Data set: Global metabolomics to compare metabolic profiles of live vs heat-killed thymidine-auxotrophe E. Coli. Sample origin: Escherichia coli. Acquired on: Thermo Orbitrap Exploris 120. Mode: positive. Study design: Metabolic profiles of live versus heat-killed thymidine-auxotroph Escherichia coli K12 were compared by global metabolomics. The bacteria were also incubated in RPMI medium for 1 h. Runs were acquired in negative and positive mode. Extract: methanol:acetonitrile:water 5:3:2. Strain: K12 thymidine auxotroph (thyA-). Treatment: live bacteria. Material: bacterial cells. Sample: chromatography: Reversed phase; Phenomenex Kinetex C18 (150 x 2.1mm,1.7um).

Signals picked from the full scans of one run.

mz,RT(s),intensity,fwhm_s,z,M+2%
215.980,228,2.1e5,3,-,-
174.957,228,3.3e5,3,-,-
129.979,229,2.3e5,3,-,-
316.891,229,1.7e5,3,-,-
168.484,229,4.8e5,6,-,-
131.930,229,4.5e5,5,-,-
320.883,229,3.3e5,8,-,-
111.549,229,3.0e5,2,-,-
173.960,229,2.8e5,3,-,-
133.033,229,2.1e5,3,-,-
129.524,229,1.9e5,4,-,-
277.860,229,3.7e5,4,-,-
294.863,229,2.7e5,1,-,-
170.961,229,2.6e5,9,-,-
184.989,229,1.7e5,3,-,-
166.954,229,1.5e5,3,-,-
98.016,230,4.3e5,4,-,-
105.016,230,3.4e5,7,-,-
139.041,230,2.9e5,13,-,-
131.035,230,6.5e5,2,-,-
156.976,230,4.3e5,5,-,-
199.975,230,3.5e5,3,-,-
259.894,230,3.2e5,6,-,-
241.884,230,3.6e5,5,-,-
902.320,230,3.4e5,3,-,-
96.961,230,2.2e5,7,-,-
176.013,230,2.0e5,5,-,-
182.991,230,2.5e5,3,-,-
110.542,230,1.9e5,6,-,-
119.029,231,3.8e5,2,-,-
105.520,231,2.3e5,3,-,-
91.009,231,2.3e5,5,-,-
166.991,231,2.2e5,5,-,-
122.964,231,2.0e5,2,-,-
396.903,231,3.5e5,8,-,-
154.986,231,2.1e5,4,-,-
154.994,231,2.3e5,2,-,-
161.970,231,1.8e5,2,-,-
113.518,231,1.5e5,4,-,-
117.530,232,3.4e5,8,-,-
142.967,232,2.3e5,4,-,-
107.020,232,3.5e5,5,-,-
246.863,232,1.9e5,6,-,-
120.037,232,2.5e5,4,-,-
95.044,232,2.1e5,7,-,-
181.995,232,2.1e5,4,-,-
902.608,233,3.8e5,2,-,-
329.919,233,2.1e5,5,-,-
133.975,233,1.8e5,5,-,-
157.989,233,1.4e5,6,-,-
170.096,233,1.4e5,3,-,-
96.515,233,1.6e5,4,-,-
224.992,233,1.4e5,3,-,-
174.957,233,1.4e5,6,-,-
182.962,233,1.7e5,5,-,-
101.011,234,2.0e5,2,-,-
154.979,234,1.5e5,2,-,-
158.003,234,8.2e5,28,-,-
154.992,234,4.7e5,1,-,-
129.979,234,2.2e5,10,-,-
188.979,234,1.7e5,6,-,-
133.033,234,1.3e5,2,-,-
102.533,234,1.1e5,2,-,-
258.886,234,1.0e5,2,-,-
115.964,234,9.1e5,3,-,-
155.974,234,1.8e5,4,-,-
92.504,234,1.8e5,2,-,-
184.989,234,1.5e5,5,-,-
77.001,234,1.4e5,2,-,-
200.991,234,9.9e4,2,-,-
119.957,234,9.3e4,2,-,-
108.518,234,2.4e5,8,-,-
425.215,234,1.8e5,3,-,-
130.008,234,1.3e5,2,-,-
167.986,234,1.2e5,3,-,-
78.500,235,1.9e5,2,-,-
89.003,235,1.4e5,7,-,-
142.991,235,1.2e5,6,-,-
213.946,235,1.6e5,4,-,-
215.980,235,8.3e4,2,-,-
247.943,235,1.8e5,7,-,-
182.980,235,1.8e5,6,-,-
101.012,235,1.6e5,8,-,-
313.929,235,9.6e4,1,-,-
120.037,235,2.2e5,1,-,-
67.996,235,1.6e5,3,-,-
202.011,235,1.5e5,4,-,-
127.972,235,1.3e5,5,-,-
117.025,235,1.0e5,4,-,-
150.014,235,9.6e4,5,-,-
133.927,235,9.3e4,3,-,-
161.494,236,1.4e5,4,-,-
160.973,236,1.3e5,5,-,-
154.475,236,1.0e5,2,-,-
109.516,236,9.2e4,2,-,-
167.982,236,1.4e5,8,-,-
91.027,236,1.4e5,6,-,-
174.021,236,3.1e5,24,-,-
173.001,236,1.5e5,5,-,-
149.940,236,1.3e5,3,-,-
249.939,236,9.6e4,2,-,-
133.530,237,1.2e5,4,-,-
175.480,237,8.9e4,2,-,-
181.996,237,1.9e5,2,-,-
203.463,237,1.5e5,2,-,-
190.004,237,1.2e5,12,-,-
224.992,237,9.0e4,2,-,-
170.981,237,8.8e4,4,-,-
172.991,237,8.7e4,3,-,-
131.035,237,3.2e5,3,-,-
119.029,237,2.5e5,2,-,-
182.990,237,1.7e5,5,-,-
78.500,237,1.2e5,4,-,-
202.010,237,1.1e5,2,-,-
154.486,237,8.9e4,1,-,-
195.102,237,8.8e4,10,-,-
115.964,237,8.5e5,15,-,-
318.908,237,8.8e4,1,-,-
193.989,238,1.0e5,3,-,-
132.004,238,6.9e4,3,-,-
89.003,238,6.5e4,2,-,-
119.029,238,3.3e5,8,-,-
154.986,238,1.6e5,6,-,-
111.018,238,1.2e5,3,-,-
114.961,238,7.1e4,6,-,-
69.994,238,1.3e5,5,-,-
166.991,238,1.2e5,6,-,-
296.860,238,1.0e5,2,-,-
143.981,238,9.8e4,3,-,-
137.038,238,9.6e4,2,-,-
111.023,238,3.6e5,4,-,-
120.037,238,2.2e5,1,-,-
481.725,238,1.5e5,12,-,-
355.876,238,1.2e5,7,-,-
154.979,238,9.1e4,3,-,-
201.991,238,8.4e4,7,-,-
307.900,238,6.9e4,2,-,-
294.863,239,3.3e5,19,-,-
404.816,239,2.9e5,22,-,-
185.985,239,1.4e5,11,-,-
184.989,239,1.2e5,5,-,-
99.015,239,1.2e5,4,-,-
127.967,239,1.1e5,6,-,-
145.985,239,8.9e4,4,-,-
217.003,239,8.1e4,11,-,-
316.891,239,6.3e4,2,-,-
227.201,239,5.2e4,5,-,-
149.956,239,2.4e5,4,-,-
182.990,239,1.8e5,8,-,-
154.475,239,1.4e5,2,-,-
174.977,239,1.4e5,15,-,-
143.040,239,1.3e5,25,-,-
190.993,239,1.2e5,7,-,-
153.011,239,1.1e5,6,-,-
132.978,239,9.8e4,4,-,-
100.932,239,9.6e4,11,-,-
288.919,239,8.2e4,2,-,-
157.006,239,8.1e4,5,-,-
130.979,239,7.9e4,3,-,-
145.930,239,7.6e4,6,-,-
157.976,239,6.8e4,3,-,-
155.003,239,3.4e5,12,-,-
146.961,239,3.0e5,14,-,-
159.962,239,2.7e5,14,-,-
131.035,239,2.7e5,2,-,-
123.040,239,1.5e5,10,-,-
72.937,239,1.3e5,7,-,-
83.536,239,9.7e4,4,-,-
109.516,239,9.4e4,2,-,-
172.996,239,8.9e4,5,-,-
126.956,239,8.8e4,4,-,-
332.886,239,7.2e4,2,-,-
326.937,239,5.4e4,2,-,-
147.971,240,1.0e6,9,-,-
120.037,240,1.8e5,3,-,-
120.026,240,1.6e5,4,-,-
363.790,240,1.5e5,14,-,-
83.038,240,1.5e5,5,-,-
297.917,240,1.2e5,2,-,-
155.978,240,1.2e5,3,-,-
810.972,240,9.9e4,2,-,-
112.023,240,9.4e4,4,-,-
214.040,240,9.1e4,9,-,-
85.084,240,7.7e4,12,-,-
173.957,240,6.4e4,3,-,-
131.534,240,9.8e5,5,-,-
163.990,240,1.5e5,5,-,-
404.236,240,1.3e5,5,-,-
172.992,240,7.8e4,7,-,-
104.031,240,7.1e4,2,-,-
168.999,240,6.1e4,4,-,-
304.892,240,1.2e6,15,1,-
128.951,240,1.0e6,15,-,-
242.035,240,6.0e5,12,-,-
204.967,240,5.8e5,14,-,-
299.913,240,5.5e5,21,-,-
197.993,240,2.2e5,12,-,-
258.886,240,2.0e5,8,-,-
197.001,240,1.9e5,14,-,-
133.927,240,9.0e4,4,-,-
308.887,240,8.9e4,4,-,-
177.974,240,8.0e4,5,-,-
74.060,240,6.8e4,2,-,-
96.011,240,6.5e4,1,-,-
217.998,240,3.1e5,17,-,-
303.884,240,3.1e5,11,-,-
202.012,240,1.6e5,8,-,-
136.463,240,1.0e5,5,-,-
271.894,240,8.4e4,4,-,-
168.984,240,6.1e4,3,-,-
135.945,240,6.0e4,4,-,-
109.524,241,5.4e5,4,-,-
170.469,241,2.0e5,3,-,-
181.996,241,1.5e5,5,-,-
82.022,241,8.5e4,3,-,-
170.979,241,6.8e4,3,-,-
146.973,241,1.7e5,4,-,-
150.014,241,1.2e5,2,-,-
288.889,241,9.4e4,3,-,-
159.965,241,3.0e5,15,-,-
89.011,241,1.7e5,2,-,-
426.798,241,7.7e4,11,-,-
170.985,241,6.5e4,5,-,-
102.533,241,6.3e4,4,-,-
130.967,241,8.4e5,19,-,-
200.991,241,1.9e5,10,-,-
449.814,241,1.7e5,6,-,-
199.013,241,1.6e5,9,-,-
302.896,241,1.6e5,12,-,-
215.024,241,1.4e5,6,-,-
214.004,241,1.1e5,11,-,-
69.495,241,9.3e4,4,-,-
78.500,241,8.8e4,4,-,-
312.943,241,6.8e4,1,-,-
253.216,241,4.7e4,3,-,-
227.983,242,5.8e5,18,-,-
154.994,242,1.5e5,5,-,-
117.935,242,1.5e5,5,-,-
142.967,242,1.0e5,7,-,-
88.076,242,9.5e4,2,-,-
140.041,242,6.0e4,2,-,-
159.958,242,5.4e4,3,-,-
90.507,242,9.6e5,2,-,-
156.966,242,5.5e5,15,-,-
184.961,242,2.3e5,13,-,-
77.001,242,1.5e5,3,-,-
190.988,242,1.0e5,13,-,-
135.970,242,6.8e4,4,-,-
194.982,242,6.3e4,6,-,-
163.965,242,5.7e4,2,-,-
148.977,242,5.9e5,20,-,-
219.019,242,4.0e5,11,-,-
143.959,242,1.5e5,2,-,-
236.939,242,1.0e5,9,-,-
254.949,242,7.8e4,8,-,-
293.855,242,6.7e4,4,-,-
128.971,242,5.1e4,7,-,-
464.723,242,5.1e4,2,-,-
81.521,242,8.7e5,2,-,-
120.037,242,1.9e5,5,-,-
249.939,242,1.1e5,6,-,-
191.001,242,1.0e5,7,-,-
193.989,242,9.1e4,8,-,-
148.019,242,9.1e4,12,-,-
175.977,242,8.1e4,2,-,-
132.978,242,7.6e4,11,-,-
191.968,242,6.6e4,4,-,-
193.504,242,5.4e4,2,-,-
98.984,242,5.2e4,3,-,-
143.963,242,5.0e4,2,-,-
141.983,243,1.8e5,5,-,-
308.858,243,7.0e4,2,-,-
78.500,243,6.7e4,3,-,-
329.160,243,6.6e4,3,-,-
157.976,243,6.1e4,2,-,-
138.495,243,4.7e4,2,-,-
91.505,243,4.3e5,6,-,-
187.960,243,1.9e5,11,-,-
133.975,243,1.3e5,2,-,-
213.946,243,8.4e4,4,-,-
394.788,243,7.6e4,8,-,-
210.024,243,6.2e4,3,-,-
141.995,243,4.7e4,4,-,-
115.075,243,4.7e4,2,-,-
114.972,243,1.7e5,4,-,-
138.480,243,1.5e5,1,-,-
154.486,243,8.6e4,3,-,-
274.901,244,1.0e5,14,-,-
408.787,244,8.6e4,11,-,-
153.998,244,7.7e4,4,-,-
154.979,244,7.6e4,5,-,-
154.475,244,7.5e4,4,-,-
288.919,244,6.9e4,4,-,-
308.888,244,6.5e4,4,-,-
213.185,244,5.7e4,4,-,-
313.929,244,5.3e4,2,-,-
137.038,244,5.2e4,3,-,-
90.507,244,1.0e6,2,-,-
276.897,244,7.8e5,19,-,-
109.524,244,3.6e5,7,-,-
275.889,244,1.7e5,4,-,-
97.969,244,1.6e5,4,-,-
83.536,244,9.5e4,3,-,-
278.897,244,8.8e4,7,-,-
89.003,244,8.7e4,1,-,-
170.980,244,7.8e4,6,-,-
141.962,244,7.7e4,2,-,-
69.495,244,7.3e4,3,-,-
96.515,244,6.4e4,2,-,-
127.979,244,5.6e4,3,-,-
250.973,244,5.4e4,9,-,-
165.994,244,4.7e4,3,-,-
127.972,244,4.5e4,5,-,-
186.131,244,4.4e4,5,-,-
120.536,244,1.2e5,4,-,-
296.860,244,1.0e5,8,-,-
381.800,244,9.4e4,5,-,-
280.916,244,7.5e4,2,-,-
191.024,244,5.1e4,9,-,-
261.491,244,9.8e4,4,-,-
120.026,244,9.5e4,4,-,-
215.980,244,7.4e4,2,-,-
172.993,244,4.9e4,2,-,-
100.014,245,2.8e5,4,-,-
78.500,245,7.9e4,3,-,-
303.904,245,7.3e4,4,-,-
312.943,245,7.0e4,2,-,-
332.886,245,5.1e4,4,-,-
96.961,245,1.5e5,5,-,-
133.975,245,1.1e5,2,-,-
94.547,245,7.7e4,4,-,-
160.984,245,6.7e4,7,-,-
173.985,245,6.7e4,5,-,-
120.526,245,6.0e4,3,-,-
201.975,245,5.9e4,2,-,-
108.015,245,5.6e4,2,-,-
101.060,245,4.2e4,2,-,-
136.463,245,8.3e4,3,-,-
402.821,245,6.2e4,3,-,-
111.023,245,2.2e5,2,-,-
98.016,245,2.2e5,1,-,-
145.035,245,1.1e5,13,-,-
225.987,245,7.4e4,4,-,-
174.957,245,5.6e4,5,-,-
89.011,246,1.8e5,7,-,-
143.959,246,1.3e5,2,-,-
472.804,246,5.9e4,5,-,-
90.507,246,1.1e6,4,-,-
281.248,246,6.7e4,2,-,-
138.495,246,4.9e4,4,-,-
292.867,246,4.8e4,3,-,-
142.117,246,4.2e4,3,-,-
189.008,246,3.9e4,1,-,-
110.018,246,7.4e5,2,-,-
110.023,246,5.5e5,4,-,-
154.994,246,2.0e5,4,-,-
182.980,246,1.5e5,6,-,-
154.995,246,1.2e5,2,-,-
76.039,246,9.6e4,5,-,-
99.015,246,9.5e4,3,-,-
175.492,246,6.4e4,7,-,-
127.967,246,4.5e4,2,-,-
163.965,246,3.9e4,2,-,-
127.457,246,3.7e4,2,-,-
114.961,247,6.8e4,5,-,-
275.960,247,5.7e4,17,-,-
201.005,247,5.2e4,6,-,-
98.016,247,2.0e5,2,-,-
160.970,247,8.5e4,9,-,-
120.026,247,7.9e4,4,-,-
215.024,247,7.6e4,7,-,-
810.637,247,7.0e4,3,-,-
78.500,247,6.7e4,1,-,-
317.900,247,5.0e4,3,-,-
288.919,247,4.5e4,2,-,-
88.004,247,4.4e4,2,-,-
130.979,247,4.3e4,3,-,-
154.486,247,4.1e4,4,-,-
162.998,247,1.6e5,14,-,-
290.913,247,6.3e4,9,-,-
170.981,247,4.9e4,5,-,-
267.902,247,4.8e4,8,-,-
373.887,247,4.7e4,5,-,-
98.984,247,6.7e4,5,-,-
184.989,247,5.3e4,2,-,-
145.468,247,5.0e4,2,-,-
280.097,247,4.4e4,10,-,-
171.138,247,4.2e4,4,-,-
133.975,248,1.0e5,3,-,-
182.980,248,9.7e4,2,-,-
94.547,248,6.0e4,5,-,-
181.988,248,5.0e4,4,-,-
221.994,248,4.6e4,2,-,-
141.955,248,4.5e4,2,-,-
90.507,248,9.0e5,4,-,-
371.316,248,9.4e4,6,-,-
82.022,248,6.6e4,10,-,-
100.932,248,5.4e4,8,-,-
218.983,248,5.3e4,13,-,-
83.086,248,3.3e4,2,-,-
